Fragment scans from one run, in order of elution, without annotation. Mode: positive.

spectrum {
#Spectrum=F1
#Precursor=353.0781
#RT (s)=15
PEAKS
mz:288.8597 int:1000 | mz:164.9301 int:586 | mz:90.9765 int:479 | mz:80.9479 int:461 | mz:186.9119 int:414
mz:306.8695 int:335 | mz:227.0503 int:161 | mz:204.9222 int:125 | mz:158.9645 int:121 | mz:216.9225 int:76
mz:324.8625 int:71 | mz:308.8739 int:65
}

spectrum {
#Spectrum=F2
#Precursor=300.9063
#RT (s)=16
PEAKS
mz:180.9051 int:1000 | mz:164.9202 int:391 | mz:186.9117 int:228 | mz:164.9305 int:206 | mz:204.9223 int:120
mz:282.8508 int:87 | mz:254.8990 int:79 | mz:232.9076 int:61 | mz:96.9217 int:48 | mz:250.9159 int:43
}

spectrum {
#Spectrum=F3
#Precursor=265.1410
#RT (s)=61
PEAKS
mz:265.1407 int:1000 | mz:109.1011 int:49 | mz:118.1093 int:46 | mz:140.0493 int:43 | mz:196.0855 int:42
}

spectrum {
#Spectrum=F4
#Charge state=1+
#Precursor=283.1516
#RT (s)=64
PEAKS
mz:283.1510 int:1000 | mz:70.9566 int:45 | mz:50.8962 int:45
}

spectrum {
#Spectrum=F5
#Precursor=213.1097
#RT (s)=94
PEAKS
mz:213.1093 int:1000 | mz:171.1212 int:306 | mz:60.0559 int:104 | mz:79.9978 int:54 | mz:54.0577 int:44
}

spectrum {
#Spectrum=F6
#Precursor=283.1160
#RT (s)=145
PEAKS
mz:265.1409 int:1000 | mz:283.1158 int:687
}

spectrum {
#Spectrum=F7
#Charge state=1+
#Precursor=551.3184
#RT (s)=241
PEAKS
mz:551.3212 int:1000 | mz:435.2333 int:138 | mz:493.2841 int:102 | mz:151.0393 int:98 | mz:251.1252 int:96
mz:349.1968 int:95 | mz:137.0596 int:89 | mz:309.1669 int:80 | mz:533.3049 int:79 | mz:265.1412 int:69
mz:293.1377 int:68 | mz:60.0561 int:63 | mz:95.0489 int:60 | mz:181.0493 int:57 | mz:377.1918 int:55
mz:409.2202 int:54 | mz:207.0987 int:53 | mz:93.0695 int:52 | mz:107.0857 int:50 | mz:123.0410 int:48
mz:206.0299 int:47 | mz:272.2069 int:45 | mz:67.0545 int:45 | mz:83.0492 int:45 | mz:407.0514 int:43
}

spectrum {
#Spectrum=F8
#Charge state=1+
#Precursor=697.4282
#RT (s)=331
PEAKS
mz:697.4289 int:1000 | mz:509.3248 int:130 | mz:491.3127 int:106 | mz:125.0959 int:96 | mz:227.1275 int:88
mz:97.1010 int:73 | mz:81.0699 int:58 | mz:239.2174 int:58 | mz:157.8501 int:56 | mz:93.9979 int:47
}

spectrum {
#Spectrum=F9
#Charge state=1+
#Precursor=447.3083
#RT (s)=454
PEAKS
mz:447.3077 int:1000 | mz:321.2395 int:203 | mz:149.0573 int:164 | mz:81.0700 int:113 | mz:135.1168 int:87
mz:107.0857 int:76 | mz:125.0964 int:75 | mz:93.0698 int:73 | mz:248.2191 int:64 | mz:59.9187 int:55
}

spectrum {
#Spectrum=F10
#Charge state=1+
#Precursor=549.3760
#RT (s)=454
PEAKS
mz:549.3809 int:1000 | mz:59.0496 int:149 | mz:223.1325 int:147 | mz:249.1103 int:96 | mz:486.2156 int:93
mz:57.0704 int:81 | mz:341.7958 int:77 | mz:69.0705 int:76 | mz:334.9140 int:69 | mz:248.9962 int:68
mz:86.8656 int:68 | mz:169.0905 int:65
}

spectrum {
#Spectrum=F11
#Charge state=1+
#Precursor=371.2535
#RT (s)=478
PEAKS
mz:371.2533 int:1000 | mz:57.0703 int:160 | mz:127.1118 int:130 | mz:125.0964 int:106 | mz:109.1010 int:73
mz:97.1014 int:65 | mz:95.0855 int:62 | mz:147.0655 int:51 | mz:129.0069 int:49 | mz:125.0817 int:44
mz:58.0872 int:43
}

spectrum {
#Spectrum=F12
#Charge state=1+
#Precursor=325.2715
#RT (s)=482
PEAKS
mz:325.2703 int:1000 | mz:81.0700 int:116 | mz:69.0702 int:75 | mz:95.0857 int:72 | mz:97.1012 int:60
mz:83.0857 int:49 | mz:93.0700 int:48 | mz:273.2639 int:45 | mz:109.1010 int:43 | mz:57.0703 int:41
mz:67.0543 int:41 | mz:70.0495 int:36 | mz:74.0328 int:33
}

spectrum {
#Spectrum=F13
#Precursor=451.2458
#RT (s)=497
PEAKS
mz:451.2450 int:1000 | mz:95.0855 int:207 | mz:81.0699 int:187 | mz:107.0852 int:96 | mz:83.0858 int:81
mz:187.1477 int:79 | mz:57.0702 int:69 | mz:430.3568 int:67 | mz:203.1799 int:58
}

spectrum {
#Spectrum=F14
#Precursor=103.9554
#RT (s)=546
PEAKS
mz:62.9294 int:1000 | mz:58.0654 int:50 | mz:60.0812 int:42
}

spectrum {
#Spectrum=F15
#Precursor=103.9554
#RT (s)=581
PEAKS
mz:62.9295 int:1000 | mz:65.0364 int:60 | mz:57.0665 int:58
}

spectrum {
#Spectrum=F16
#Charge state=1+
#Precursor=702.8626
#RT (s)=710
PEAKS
mz:226.9513 int:1000 | mz:158.9639 int:547 | mz:90.9766 int:513 | mz:362.9261 int:144 | mz:294.9379 int:49
}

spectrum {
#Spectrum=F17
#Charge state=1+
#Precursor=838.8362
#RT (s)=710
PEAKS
mz:226.9513 int:1000 | mz:158.9639 int:424 | mz:90.9766 int:301 | mz:362.9263 int:128 | mz:430.9121 int:92
mz:294.9387 int:56 | mz:691.9614 int:20
}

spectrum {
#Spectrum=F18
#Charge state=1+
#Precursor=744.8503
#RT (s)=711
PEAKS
mz:200.9520 int:1000 | mz:64.9777 int:467 | mz:336.9263 int:293 | mz:90.9766 int:70 | mz:226.9511 int:65
mz:404.9139 int:41 | mz:158.9643 int:30 | mz:398.9512 int:23 | mz:273.3331 int:22
}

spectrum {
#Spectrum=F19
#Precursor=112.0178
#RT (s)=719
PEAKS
mz:70.9420 int:1000 | mz:88.9523 int:583 | mz:89.0019 int:498 | mz:98.0071 int:255 | mz:106.9628 int:153
mz:88.0042 int:57 | mz:71.9404 int:54 | mz:97.0094 int:24
}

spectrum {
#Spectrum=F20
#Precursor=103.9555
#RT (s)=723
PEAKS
mz:97.0075 int:1000 | mz:62.9294 int:504 | mz:78.9971 int:145 | mz:99.0031 int:64 | mz:60.9868 int:61
}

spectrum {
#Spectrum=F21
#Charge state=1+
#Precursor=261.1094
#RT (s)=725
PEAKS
mz:261.1094 int:1000 | mz:228.8882 int:150 | mz:84.9597 int:106 | mz:256.8850 int:95 | mz:160.8569 int:65
mz:116.8735 int:61 | mz:237.9072 int:58 | mz:219.2389 int:51 | mz:105.8954 int:49
}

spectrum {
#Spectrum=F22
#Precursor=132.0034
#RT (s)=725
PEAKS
mz:72.9373 int:1000 | mz:113.9636 int:599 | mz:90.9476 int:547 | mz:122.0191 int:462 | mz:88.0042 int:287
mz:62.9294 int:271 | mz:121.9661 int:229 | mz:99.0032 int:222 | mz:90.9032 int:200 | mz:97.0094 int:167
mz:108.9582 int:141 | mz:89.0020 int:116 | mz:98.0072 int:74 | mz:115.9638 int:49 | mz:73.0285 int:39
mz:100.0243 int:27 | mz:103.9553 int:25 | mz:108.9139 int:25
}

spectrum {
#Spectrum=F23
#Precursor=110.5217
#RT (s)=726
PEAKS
mz:87.0040 int:1000 | mz:77.9988 int:136 | mz:88.0040 int:106 | mz:96.0092 int:76 | mz:72.9373 int:51
mz:97.0094 int:49 | mz:90.9476 int:44 | mz:68.9353 int:32 | mz:108.9581 int:22
}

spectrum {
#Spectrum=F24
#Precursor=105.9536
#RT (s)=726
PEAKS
mz:97.0075 int:1000 | mz:64.9276 int:839 | mz:78.9971 int:148 | mz:99.0031 int:105 | mz:96.0523 int:71
mz:60.9869 int:56
}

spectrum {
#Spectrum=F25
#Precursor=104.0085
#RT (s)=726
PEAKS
mz:97.0075 int:1000 | mz:62.9294 int:311 | mz:78.9971 int:144 | mz:99.0031 int:72 | mz:60.9868 int:50
}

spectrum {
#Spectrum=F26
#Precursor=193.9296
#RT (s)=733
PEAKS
mz:135.0439 int:1000 | mz:58.0655 int:313 | mz:188.9241 int:101 | mz:193.9298 int:60 | mz:107.0490 int:48
mz:170.9139 int:32 | mz:131.9740 int:26 | mz:113.9635 int:25 | mz:59.0733 int:24
}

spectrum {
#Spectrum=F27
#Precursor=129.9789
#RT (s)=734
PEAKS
mz:87.0040 int:1000 | mz:97.0076 int:485 | mz:88.9525 int:365 | mz:113.9635 int:306 | mz:125.9609 int:296
mz:70.9421 int:201 | mz:107.9502 int:159 | mz:111.9682 int:142 | mz:71.9294 int:133 | mz:120.0235 int:126
mz:89.9398 int:111 | mz:78.9971 int:100 | mz:106.9630 int:95 | mz:129.9788 int:93 | mz:96.0092 int:85
mz:77.9988 int:77 | mz:72.9374 int:75 | mz:86.0064 int:63 | mz:90.9475 int:54 | mz:118.9673 int:48
mz:60.9581 int:40 | mz:80.9314 int:38 | mz:84.0809 int:32 | mz:121.9575 int:28 | mz:120.9649 int:26
mz:96.9313 int:21
}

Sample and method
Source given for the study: environmental samples
MS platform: Q Exactive
Method: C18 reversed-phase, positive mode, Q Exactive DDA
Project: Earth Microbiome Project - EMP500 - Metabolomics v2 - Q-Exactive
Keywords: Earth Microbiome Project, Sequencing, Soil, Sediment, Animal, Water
